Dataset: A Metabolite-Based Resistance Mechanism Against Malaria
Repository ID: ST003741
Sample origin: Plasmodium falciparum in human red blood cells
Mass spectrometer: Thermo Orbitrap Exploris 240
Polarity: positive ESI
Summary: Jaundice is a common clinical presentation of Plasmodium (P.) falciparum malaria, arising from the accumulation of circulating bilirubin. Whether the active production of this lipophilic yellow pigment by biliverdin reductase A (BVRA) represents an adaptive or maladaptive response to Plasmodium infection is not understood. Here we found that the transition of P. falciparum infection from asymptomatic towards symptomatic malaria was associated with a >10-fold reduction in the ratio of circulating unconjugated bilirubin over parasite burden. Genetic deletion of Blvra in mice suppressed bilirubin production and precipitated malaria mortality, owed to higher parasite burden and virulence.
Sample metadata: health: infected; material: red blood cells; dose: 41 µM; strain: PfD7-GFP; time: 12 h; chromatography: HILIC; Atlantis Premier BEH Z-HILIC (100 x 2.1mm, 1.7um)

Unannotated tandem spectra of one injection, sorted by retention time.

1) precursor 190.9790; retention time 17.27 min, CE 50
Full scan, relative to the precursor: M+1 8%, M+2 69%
53.7044 23
60.9882 21
74.2710 24
76.6925 20
87.5904 24
90.7784 24
105.9627 100

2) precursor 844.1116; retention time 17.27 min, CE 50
695.9777 100

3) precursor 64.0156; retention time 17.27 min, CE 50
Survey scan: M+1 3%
40.1205 92
40.8008 100
42.9285 82
51.2618 84

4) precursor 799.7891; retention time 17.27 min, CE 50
856.7562 78
5466.1133 100

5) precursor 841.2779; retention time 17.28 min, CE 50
400.1653 39
456.6301 34
467.1924 50
476.2585 36
654.3531 87
767.4444 100
772.9244 67
837.6613 49

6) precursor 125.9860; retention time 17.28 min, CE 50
50.0194 45
76.8993 50
108.0444 100

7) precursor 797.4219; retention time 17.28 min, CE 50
411.0224 82
413.1646 87
489.0780 85
654.3546 95
742.4081 100

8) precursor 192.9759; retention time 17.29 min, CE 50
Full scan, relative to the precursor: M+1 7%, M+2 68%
49.6880 39
53.3303 39
63.3979 36
63.4440 39
76.1297 42
78.8902 44
82.7732 50
83.4876 37
96.5925 45
107.9598 100
110.4138 37

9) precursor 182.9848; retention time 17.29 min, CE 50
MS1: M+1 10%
43.8099 58
52.3765 56
56.9422 62
62.5554 59
64.8279 62
95.2357 59
113.9640 100
118.3025 54
147.9920 55

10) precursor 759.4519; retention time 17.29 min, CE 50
756.5225 100

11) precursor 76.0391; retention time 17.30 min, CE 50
41.5781 83
44.7690 81
51.9084 67
57.3861 80
58.1595 72
70.4261 78
76.0393 100

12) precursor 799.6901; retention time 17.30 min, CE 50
401.3693 100

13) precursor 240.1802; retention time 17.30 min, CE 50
59.8002 90
66.3573 83
109.2794 100
111.7073 85

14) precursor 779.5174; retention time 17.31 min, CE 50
621.4081 93
711.3878 100

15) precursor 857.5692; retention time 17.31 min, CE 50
437.5527 66
466.6654 57
683.6415 70
854.5167 100

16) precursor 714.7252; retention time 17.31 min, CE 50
400.6729 82
429.8105 86
439.7666 84
440.8560 90
495.4863 86
564.1533 94
565.0832 85
579.4353 100
661.9476 97

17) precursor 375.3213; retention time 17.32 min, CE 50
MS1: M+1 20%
53.8717 52
75.2595 48
75.5979 50
93.5693 49
119.6808 51
228.4273 100
259.9141 48

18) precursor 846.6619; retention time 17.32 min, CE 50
3245.7571 81
5687.9487 100

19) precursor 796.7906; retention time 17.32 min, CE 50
474.3423 64
654.3613 100
656.3722 67

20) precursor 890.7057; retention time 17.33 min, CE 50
467.1884 38
484.2820 38
553.3054 54
654.3650 100
726.3724 34
749.4437 31
767.4555 62
887.4209 42

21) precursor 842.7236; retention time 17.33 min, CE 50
1170.4681 75
1360.0192 83
1582.1638 79
2160.6584 100

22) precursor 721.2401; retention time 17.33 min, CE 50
84.0807 100
86.0965 79
97.0991 31
110.0714 85
116.9973 32
120.0805 51
131.1729 34
150.1028 38

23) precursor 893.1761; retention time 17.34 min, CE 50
471.6776 84
839.9918 100

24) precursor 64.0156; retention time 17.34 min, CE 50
48.7120 99
60.3782 100

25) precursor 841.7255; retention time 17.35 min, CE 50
467.8861 79
772.0743 100

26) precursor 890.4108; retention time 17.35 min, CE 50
654.3723 67
668.3392 52
682.0533 51
767.4487 100

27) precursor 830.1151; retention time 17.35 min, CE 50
142.1302 96
183.0174 98
187.8478 84
202.7722 79
375.1565 89
466.1797 100
507.6877 83

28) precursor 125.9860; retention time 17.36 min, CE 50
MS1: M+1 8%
60.0067 36
80.0498 39
108.0444 100

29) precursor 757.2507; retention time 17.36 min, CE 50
442.1019 52
472.7778 47
755.5531 100

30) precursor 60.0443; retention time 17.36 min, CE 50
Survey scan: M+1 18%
42.0338 2
43.0178 35
60.0443 100

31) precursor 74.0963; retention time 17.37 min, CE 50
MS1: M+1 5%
46.0651 10
74.0964 100

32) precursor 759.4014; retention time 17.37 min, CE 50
690.7092 100

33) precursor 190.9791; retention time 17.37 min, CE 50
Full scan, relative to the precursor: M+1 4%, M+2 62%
44.1254 32
66.3063 27
68.9940 29
90.2283 27
105.9633 100
111.3665 27
115.8428 28
189.3315 27

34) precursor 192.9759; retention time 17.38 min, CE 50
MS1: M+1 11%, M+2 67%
76.5477 72
107.9602 100

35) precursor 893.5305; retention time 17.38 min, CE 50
523.2600 96
626.9660 100
702.3871 96

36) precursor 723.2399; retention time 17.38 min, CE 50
726.8212 97
950.0688 100

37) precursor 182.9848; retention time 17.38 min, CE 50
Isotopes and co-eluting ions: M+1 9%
47.1704 48
113.9639 100
176.9225 57

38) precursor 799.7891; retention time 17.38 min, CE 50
426.1729 88
445.7683 100
541.8630 93

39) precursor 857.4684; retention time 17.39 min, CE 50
789.9737 100

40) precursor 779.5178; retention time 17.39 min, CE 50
2156.8381 86
2868.0940 100

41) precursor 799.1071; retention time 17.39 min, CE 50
448.7322 100

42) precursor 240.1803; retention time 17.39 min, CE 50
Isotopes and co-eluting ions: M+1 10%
58.9566 90
61.9525 98
161.1718 100
198.7875 94

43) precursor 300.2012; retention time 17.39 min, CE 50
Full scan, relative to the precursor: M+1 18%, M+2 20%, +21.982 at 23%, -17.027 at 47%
96.0060 85
119.9316 100
138.1340 93
249.3067 97

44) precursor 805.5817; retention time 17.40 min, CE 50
110.0713 100
120.0808 46
412.2589 44
492.2457 42

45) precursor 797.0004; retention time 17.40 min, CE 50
810.3764 81
852.8274 100

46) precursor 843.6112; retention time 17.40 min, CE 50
786.0901 94
827.7381 100

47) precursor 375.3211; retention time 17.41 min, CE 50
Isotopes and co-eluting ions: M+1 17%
57.2992 100
64.9540 85
92.3511 89
120.6614 84
124.5886 87
257.6254 85
258.3357 78
265.4778 83

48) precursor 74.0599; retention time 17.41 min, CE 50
46.0650 100
74.0601 7

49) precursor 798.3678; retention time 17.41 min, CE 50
84.0806 58
85.0330 31
86.0963 62
93.0449 29
110.0714 100
120.0811 31
129.1030 44

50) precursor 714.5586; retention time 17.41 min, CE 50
423.4303 97
491.0576 100

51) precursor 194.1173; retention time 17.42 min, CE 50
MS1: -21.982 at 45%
58.0652 27
107.0492 26
135.0438 100
194.1177 53

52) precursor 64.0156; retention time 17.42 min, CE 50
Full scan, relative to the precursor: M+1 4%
40.6766 80
40.9296 71
41.2297 68
41.8736 73
44.9032 70
44.9367 66
45.4536 71
45.4891 72
47.7884 81
51.2107 69
54.0283 71
56.5764 100
59.1625 65
61.6436 65

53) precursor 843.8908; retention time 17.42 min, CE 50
585.3504 100
676.6849 89

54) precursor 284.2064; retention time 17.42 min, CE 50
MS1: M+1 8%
56.4346 100
73.2429 82
81.1540 75
81.3755 82
113.8787 71
249.3504 83

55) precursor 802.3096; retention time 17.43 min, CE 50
84.0809 41
88.9339 35
110.0715 100
184.0648 33

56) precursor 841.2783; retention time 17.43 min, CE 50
452.2404 97
565.4590 85
654.3619 87
767.4554 100
783.3629 84
807.0995 77
829.7999 79
831.9464 85
839.6792 86
841.2751 95

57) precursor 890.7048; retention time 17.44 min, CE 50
490.9496 100
746.2024 81
767.4351 93

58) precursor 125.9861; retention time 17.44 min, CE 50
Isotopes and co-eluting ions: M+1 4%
41.9578 48
108.0446 100
123.0537 54

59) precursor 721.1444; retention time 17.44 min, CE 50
85.2201 95
97.3853 93
149.8965 84
193.8036 90
269.4420 94
288.8084 100

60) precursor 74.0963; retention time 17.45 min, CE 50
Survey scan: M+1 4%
46.0650 11
74.0963 100
